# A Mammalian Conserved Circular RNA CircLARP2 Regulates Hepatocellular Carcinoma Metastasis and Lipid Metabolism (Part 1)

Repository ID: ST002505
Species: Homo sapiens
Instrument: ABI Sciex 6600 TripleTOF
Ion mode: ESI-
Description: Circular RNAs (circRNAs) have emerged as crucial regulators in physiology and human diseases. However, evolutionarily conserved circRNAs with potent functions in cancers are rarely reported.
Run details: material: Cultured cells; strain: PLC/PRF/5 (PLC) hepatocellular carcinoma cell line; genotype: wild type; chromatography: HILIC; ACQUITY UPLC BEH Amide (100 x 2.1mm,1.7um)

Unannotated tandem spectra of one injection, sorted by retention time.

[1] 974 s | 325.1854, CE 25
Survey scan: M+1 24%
325.1850 100
189.0075 11
201.1654 3
124.0675 3
85.0542 3

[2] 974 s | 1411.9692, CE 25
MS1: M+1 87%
152.9955 100
253.2182 99
279.2340 93
267.2338 76
281.2496 61
78.9582 60
389.2114 33
415.2272 33
1411.9696 24
403.2267 21
657.4522 16
683.4703 14
697.4825 13
407.2222 13

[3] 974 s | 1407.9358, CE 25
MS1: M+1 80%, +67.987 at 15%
253.2182 100
1407.9352 59
267.2334 44
281.2489 41
152.9953 34
829.4418 18
815.4286 17
389.2101 15
801.4144 11
279.2346 10
403.2272 9
78.9581 9
255.2346 6
470.9767 5

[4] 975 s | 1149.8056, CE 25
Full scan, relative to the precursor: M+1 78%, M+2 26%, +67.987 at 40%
112.9849 100
180.9723 6
953.8254 5
479.9011 5
207.9586 5
328.0598 5
382.8182 5

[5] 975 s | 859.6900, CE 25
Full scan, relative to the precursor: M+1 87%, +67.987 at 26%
799.6765 100
168.0434 25
728.7891 14
213.0727 11
77.9926 11
162.0056 11
151.9847 10

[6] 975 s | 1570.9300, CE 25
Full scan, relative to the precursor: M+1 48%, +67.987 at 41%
1030.3302 100
281.2497 82
252.0337 80
166.5442 69
144.4270 69
126.2101 68
141.7580 68
174.1165 64

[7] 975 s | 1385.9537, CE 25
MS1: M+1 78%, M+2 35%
253.2181 100
152.9956 59
267.2342 42
78.9582 36
281.2496 35
389.2113 33
1385.9504 17
657.4523 17
279.2335 15
671.4694 15
403.2269 14
407.2218 13
417.2425 8
685.4835 7

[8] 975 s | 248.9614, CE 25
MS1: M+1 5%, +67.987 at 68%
112.9849 100
180.9733 3

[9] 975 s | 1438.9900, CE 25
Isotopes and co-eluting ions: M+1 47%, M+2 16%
279.2336 100
152.9952 72
78.9583 45
415.2258 32
281.2503 30
267.2326 29
280.2374 25
1438.9834 16
403.2286 12
683.4662 12
268.2371 11
253.2182 11
698.4874 10
96.9692 10

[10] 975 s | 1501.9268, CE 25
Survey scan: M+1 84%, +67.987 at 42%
152.9958 100
279.2339 100
281.2506 96
253.2190 67
1433.9569 54
78.9582 49
215.1420 37
282.2530 30
267.2328 25
415.2268 22
841.4562 21
152.3277 15
109.2178 15
280.2382 15

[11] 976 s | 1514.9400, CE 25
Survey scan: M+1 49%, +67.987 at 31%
301.9489 100
253.2155 65
965.6072 54
463.0499 53
87.7165 53
121.5868 50
301.3026 50
549.3078 48
84.2817 40

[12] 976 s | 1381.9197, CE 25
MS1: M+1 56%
301.9482 100
253.2196 88
1381.9290 83
1108.1790 60
375.2837 59
964.1838 58
405.2206 56
214.7923 56
170.0890 52
232.0311 50
84.9500 46

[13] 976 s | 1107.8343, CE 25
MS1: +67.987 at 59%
112.9849 100
592.1550 10
170.0968 9
607.9598 9
771.0696 8
200.8212 8

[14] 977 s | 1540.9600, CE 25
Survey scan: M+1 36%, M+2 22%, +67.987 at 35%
281.2499 100
279.2334 90
215.1723 88
1472.9923 78
1461.1436 66
146.6695 59
236.7377 59
850.4926 58
104.6802 57
85.0029 55
112.8361 55
206.0811 52

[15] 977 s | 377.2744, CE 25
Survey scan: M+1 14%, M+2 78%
161.8621 100
301.6053 100
330.5492 96
76.3869 89
78.3840 89
112.9532 87
278.5832 87
82.3714 81

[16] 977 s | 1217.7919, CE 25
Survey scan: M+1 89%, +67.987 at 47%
112.9849 100
180.9738 25
447.2820 17
161.8114 14

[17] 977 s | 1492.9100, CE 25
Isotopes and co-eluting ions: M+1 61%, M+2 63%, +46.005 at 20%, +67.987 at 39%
301.9033 100
391.6465 67
223.9940 64
85.5270 62
581.6988 62
113.3613 59

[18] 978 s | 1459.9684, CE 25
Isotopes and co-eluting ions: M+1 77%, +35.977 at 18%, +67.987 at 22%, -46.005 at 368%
279.2335 100
281.2497 56
152.9956 46
1459.9567 42
267.2346 35
253.2191 23
301.9523 21
415.2329 19
403.2280 14
1369.2114 13
78.9582 13
78.9635 10
106.0099 10

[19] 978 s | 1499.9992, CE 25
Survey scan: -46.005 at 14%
281.2491 100
279.2340 76
152.9954 61
78.9583 32
417.2445 32
415.2294 20
327.2336 13
745.4875 13
435.2543 11
463.2264 10
216.1772 9
1124.0758 8
532.9953 8
697.4827 8

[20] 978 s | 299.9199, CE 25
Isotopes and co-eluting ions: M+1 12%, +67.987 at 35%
187.9417 100
112.9852 34
231.9319 30
143.9528 20

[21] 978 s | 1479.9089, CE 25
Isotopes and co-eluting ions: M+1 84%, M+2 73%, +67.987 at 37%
253.2185 100
152.9956 50
281.2500 40
1399.0143 38
276.2935 38
280.2378 34
432.4464 33
364.3487 32
513.7153 32

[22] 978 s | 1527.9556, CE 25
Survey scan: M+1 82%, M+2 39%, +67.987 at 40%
279.2330 100
267.2364 65
211.8140 51
347.1866 50
795.7210 50
658.6465 49
1077.4843 45
125.1978 43
533.1471 43
635.3183 42
311.9914 36

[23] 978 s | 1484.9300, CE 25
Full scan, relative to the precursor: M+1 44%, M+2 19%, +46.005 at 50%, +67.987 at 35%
344.9508 100
253.2174 89
1227.2705 86
436.9998 85
326.9361 78
122.9621 68
618.5562 66

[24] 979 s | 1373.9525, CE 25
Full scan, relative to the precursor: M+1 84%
253.2181 100
281.2497 72
152.9955 68
78.9582 42
389.2114 36
227.2021 35
255.2338 32
645.4526 22
1373.9526 22
671.4691 21
417.2427 15
363.1954 14
407.2215 13
391.2275 12

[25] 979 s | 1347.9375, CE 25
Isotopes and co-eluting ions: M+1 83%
255.2339 100
152.9955 99
227.2020 83
253.2180 79
78.9582 63
281.2499 61
391.2267 45
1347.9358 30
363.1966 28
617.4174 27
389.2113 26
673.4831 21
645.4588 20
409.2386 17

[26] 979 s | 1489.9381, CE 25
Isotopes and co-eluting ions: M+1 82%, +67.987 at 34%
253.2184 100
281.2499 61
1421.9567 57
152.9956 35
829.4445 33
389.2128 19
417.2457 14
215.9246 9
78.9583 8
614.8356 8
150.9839 6

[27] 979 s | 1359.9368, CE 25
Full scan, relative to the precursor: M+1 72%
253.2195 100
152.9959 61
389.2112 47
281.2487 33
78.9583 29
249.8345 24
241.2208 22
127.9225 22
81.8886 21

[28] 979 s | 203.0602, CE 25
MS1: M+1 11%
161.0130 100
203.0604 28
114.9380 17
160.8924 15
118.9657 9
115.9203 7
113.0598 6
156.9972 5
99.9252 5
168.8040 4

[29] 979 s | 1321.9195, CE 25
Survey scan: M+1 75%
255.2334 100
152.9955 69
227.2030 43
78.9585 33
391.2270 25
591.4070 25
1278.7262 23
217.8616 22
611.5034 22
302.7537 20
277.2012 18

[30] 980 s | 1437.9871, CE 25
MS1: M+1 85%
279.2339 100
152.9956 60
281.2497 53
267.2339 52
78.9582 49
253.2182 39
415.2276 30
1437.9709 19
389.2104 13
403.2280 13
433.2383 13
697.4875 13
683.4707 11
305.2496 11
